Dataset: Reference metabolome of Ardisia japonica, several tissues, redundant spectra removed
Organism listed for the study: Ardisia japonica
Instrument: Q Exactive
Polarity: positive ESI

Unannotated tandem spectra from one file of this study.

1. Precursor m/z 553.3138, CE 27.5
[70.9492,5]
[88.0185,5]
[263.7388,5]
[348.7481,5]
[424.2379,5]
[553.3139,999]

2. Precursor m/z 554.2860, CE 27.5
[184.0285,22]
[217.0863,20]
[265.1224,35]
[266.1075,40]
[279.1013,21]
[283.1324,96]
[284.1162,18]
[309.1112,76]
[341.1860,31]
[389.2220,52]
[407.2325,135]
[425.2426,124]
[473.2801,74]
[491.2904,625]
[492.2921,39]
[494.2966,65]
[495.2834,31]
[554.2859,999]

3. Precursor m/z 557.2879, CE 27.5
[57.0708,7]
[71.0969,6]
[89.0602,11]
[133.0863,5]
[181.0844,5]
[497.2616,5]
[557.2873,999]

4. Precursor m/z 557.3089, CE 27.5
[55.0551,15]
[57.0707,16]
[98.9762,12]
[113.1383,15]
[133.0864,17]
[137.0596,44]
[149.0595,19]
[163.0758,21]
[165.9301,14]
[167.0706,38]
[177.0915,22]
[204.2121,15]
[283.2637,27]
[300.2910,23]
[417.4883,15]
[557.3086,999]

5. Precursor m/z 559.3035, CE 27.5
[107.0858,8]
[137.0596,7]
[196.0738,9]
[559.3029,999]

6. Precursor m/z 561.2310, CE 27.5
[85.0291,8]
[97.0291,5]
[145.1015,5]
[151.0393,13]
[219.1747,11]
[237.1850,7]
[251.1639,6]
[561.2305,999]

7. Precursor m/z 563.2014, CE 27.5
[56.9656,80]
[84.9603,46]
[98.9758,324]
[110.9757,82]
[116.9863,89]
[128.9861,64]
[143.0018,40]
[158.9966,80]
[161.0121,34]
[170.9966,60]
[177.0073,46]
[189.0071,33]
[219.0177,156]
[237.0282,145]
[389.1482,402]
[407.1586,122]
[503.1801,999]
[563.2010,103]

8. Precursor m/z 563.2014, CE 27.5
[56.9656,80]
[84.9603,46]
[98.9758,324]
[110.9757,82]
[116.9863,89]
[128.9861,64]
[143.0018,40]
[158.9966,80]
[161.0121,34]
[170.9966,60]
[177.0073,46]
[189.0071,33]
[219.0177,156]
[237.0282,145]
[389.1482,402]
[407.1586,122]
[503.1801,999]
[563.2010,103]

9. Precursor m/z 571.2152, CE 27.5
[62.8991,23]
[70.8878,31]
[85.0291,47]
[98.9753,22]
[146.0524,25]
[175.8631,21]
[213.8102,23]
[234.2673,27]
[256.0660,24]
[286.9478,23]
[523.5761,23]
[571.2094,999]

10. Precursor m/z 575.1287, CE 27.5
[56.9656,195]
[98.9758,999]
[116.9862,357]
[124.9912,209]
[143.0016,446]
[158.9965,545]
[161.0122,269]
[177.0071,445]
[185.0123,357]
[201.0074,173]
[203.0226,243]
[219.0177,582]
[237.0283,258]
[245.0334,264]
[345.0495,144]
[363.0596,541]
[381.0701,141]
[515.1074,782]

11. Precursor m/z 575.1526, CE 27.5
[69.0706,54]
[91.0546,152]
[169.0479,65]
[176.0081,999]
[185.0417,87]
[247.0948,54]
[331.1003,456]
[340.3911,54]
[351.1392,76]
[429.1149,98]
[467.1176,369]
[484.1181,163]
[531.1038,54]
[531.1833,912]

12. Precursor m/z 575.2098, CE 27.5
[69.2383,21]
[575.2097,999]
